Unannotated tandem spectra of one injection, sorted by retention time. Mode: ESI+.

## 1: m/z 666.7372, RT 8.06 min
{666.737 = 100; 663.667 = 84; 650.705 = 55; 664.688 = 52; 649.706 = 47; 650.799 = 39; 95.112 = 34; 177.162 = 32; 133.122 = 29; 115.107 = 27}

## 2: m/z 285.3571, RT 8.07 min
{257.319 = 100; 258.324 = 24; 135.160 = 16; 175.078 = 13; 125.128 = 10; 258.848 = 10; 151.189 = 9; 275.324 = 9; 196.158 = 9; 113.093 = 9}

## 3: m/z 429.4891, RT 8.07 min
{165.137 = 100; 429.492 = 27; 205.179 = 21; 167.116 = 13; 151.117 = 10; 177.138 = 9; 161.112 = 7; 99.012 = 6; 203.159 = 6; 427.474 = 6}

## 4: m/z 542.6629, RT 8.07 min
{524.646 = 100; 542.664 = 43; 525.658 = 40; 93.095 = 17; 157.145 = 17; 95.114 = 16; 540.692 = 13; 165.136 = 13; 337.384 = 12; 81.093 = 12}

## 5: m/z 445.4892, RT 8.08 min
{179.119 = 100; 137.098 = 48; 445.489 = 47; 427.471 = 39; 165.135 = 36; 417.482 = 33; 385.453 = 31; 151.116 = 27; 179.160 = 24; 81.094 = 23}

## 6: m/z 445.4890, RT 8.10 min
{137.097 = 100; 417.488 = 91; 179.119 = 83; 165.137 = 63; 445.486 = 59; 427.471 = 58; 151.118 = 56; 385.454 = 54; 180.125 = 45; 177.142 = 42}

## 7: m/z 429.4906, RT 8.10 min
{165.137 = 100; 429.489 = 44; 205.180 = 23; 166.138 = 14; 177.135 = 13; 167.117 = 13; 427.482 = 7; 207.158 = 6; 427.423 = 6; 151.117 = 5}

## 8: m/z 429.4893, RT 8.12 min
{165.136 = 100; 429.490 = 36; 205.178 = 22; 191.155 = 14; 149.137 = 13; 95.114 = 12; 137.136 = 10; 167.115 = 9; 166.138 = 8; 289.303 = 6}

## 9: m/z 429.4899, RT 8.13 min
{165.135 = 100; 429.489 = 46; 205.177 = 28; 167.117 = 20; 189.143 = 12; 191.158 = 12; 137.131 = 12; 177.139 = 11; 203.160 = 11; 83.108 = 9}

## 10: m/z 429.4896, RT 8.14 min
{165.136 = 100; 429.485 = 33; 205.178 = 20; 167.114 = 12; 191.158 = 12; 190.151 = 11; 151.115 = 10; 166.137 = 10; 109.131 = 8; 427.472 = 8}

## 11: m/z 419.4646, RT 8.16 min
{153.096 = 100; 419.464 = 88; 154.099 = 9; 125.094 = 8; 141.094 = 4; 417.420 = 3; 111.075 = 2; 167.113 = 2}

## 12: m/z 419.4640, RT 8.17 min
{153.095 = 100; 419.463 = 99; 125.093 = 11; 154.099 = 10; 141.093 = 5}

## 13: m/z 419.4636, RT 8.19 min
{153.095 = 100; 419.464 = 94; 125.092 = 9; 154.099 = 5; 141.092 = 4}

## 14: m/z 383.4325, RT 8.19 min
{383.433 = 100; 109.095 = 42; 97.090 = 41; 119.118 = 12; 95.110 = 11; 79.078 = 11; 299.319 = 10; 123.114 = 10; 109.131 = 9; 107.113 = 8}

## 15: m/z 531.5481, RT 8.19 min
{105.029 = 100; 510.622 = 60; 345.302 = 22; 531.549 = 18; 123.043 = 13; 83.107 = 10; 165.137 = 9; 95.112 = 9; 528.638 = 7; 346.307 = 6}

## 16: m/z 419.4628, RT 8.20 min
{153.095 = 100; 419.463 = 88; 125.092 = 9; 154.100 = 9; 141.092 = 3}

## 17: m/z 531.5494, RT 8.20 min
{105.029 = 100; 345.300 = 43; 123.043 = 31; 510.623 = 30; 531.552 = 15; 111.146 = 10; 291.274 = 10; 273.260 = 9; 346.303 = 8; 528.635 = 7}

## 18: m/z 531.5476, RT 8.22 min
{105.028 = 100; 345.299 = 34; 123.043 = 33; 531.546 = 21; 510.623 = 18; 291.275 = 11; 111.145 = 10; 273.261 = 10; 511.625 = 9; 83.108 = 7}

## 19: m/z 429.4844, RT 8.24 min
{429.484 = 100; 165.134 = 45; 163.155 = 8; 177.137 = 8; 149.135 = 7; 179.154 = 7; 191.158 = 6; 205.175 = 5; 219.196 = 4; 166.137 = 4}

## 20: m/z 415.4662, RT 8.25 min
{151.114 = 100; 153.095 = 90; 191.157 = 34; 177.138 = 26; 415.469 = 22; 123.112 = 20; 413.490 = 17; 201.177 = 14; 135.117 = 13; 149.134 = 13}

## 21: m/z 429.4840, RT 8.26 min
{429.484 = 100; 165.133 = 40; 177.136 = 9; 205.175 = 9; 163.155 = 8; 191.156 = 7; 149.135 = 6; 219.194 = 5; 179.151 = 5; 166.138 = 4}

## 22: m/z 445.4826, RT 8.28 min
{139.111 = 100; 445.483 = 44; 307.378 = 44; 289.362 = 30; 97.127 = 24; 107.113 = 24; 111.145 = 20; 417.482 = 17; 165.134 = 17; 193.136 = 17}

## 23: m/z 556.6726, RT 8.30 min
{538.657 = 100; 556.675 = 70; 539.658 = 36; 165.133 = 17; 520.639 = 17; 95.110 = 12; 124.119 = 12; 111.147 = 8; 128.103 = 8; 286.341 = 8}

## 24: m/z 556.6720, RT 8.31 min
{538.657 = 100; 556.670 = 67; 539.659 = 39; 520.645 = 25; 165.134 = 18; 554.598 = 10; 288.362 = 9; 109.130 = 7; 83.110 = 7; 95.108 = 7}

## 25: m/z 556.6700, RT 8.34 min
{538.656 = 100; 556.674 = 46; 539.663 = 31; 520.637 = 19; 554.586 = 12; 165.130 = 12; 109.128 = 11; 81.090 = 9; 340.408 = 7; 111.144 = 7}

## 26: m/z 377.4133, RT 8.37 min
{377.414 = 100; 125.162 = 46; 81.089 = 43; 183.166 = 25; 157.138 = 23; 83.108 = 23; 128.094 = 22; 253.255 = 21; 225.218 = 21; 251.250 = 20}

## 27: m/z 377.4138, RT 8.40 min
{377.415 = 100; 157.140 = 29; 199.203 = 27; 195.172 = 24; 227.257 = 23; 251.237 = 20; 91.068 = 17; 181.145 = 17; 197.145 = 16; 110.125 = 15}

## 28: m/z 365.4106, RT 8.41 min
{365.411 = 100; 157.140 = 33; 131.118 = 16; 155.123 = 15; 225.218 = 14; 81.089 = 12; 205.250 = 11; 153.104 = 10; 214.222 = 9; 167.113 = 9}

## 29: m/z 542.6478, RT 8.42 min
{524.635 = 100; 525.638 = 34; 542.650 = 31; 81.090 = 9; 272.331 = 9; 526.642 = 6; 95.109 = 5; 109.130 = 5; 273.328 = 5; 121.131 = 3}

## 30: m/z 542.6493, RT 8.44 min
{524.636 = 100; 525.640 = 30; 542.652 = 22; 506.619 = 9; 272.327 = 9; 526.643 = 5; 288.362 = 3; 81.091 = 3; 97.126 = 2; 95.110 = 2}

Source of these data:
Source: Homo sapiens
Instrument: maXis
Sample: material: feces (swab extract); method: RP C18 LC-MS/MS positive, maXis qTOF; extract: 90% ethanol
Project: AMG 500 antibiotics 09222016
Accession: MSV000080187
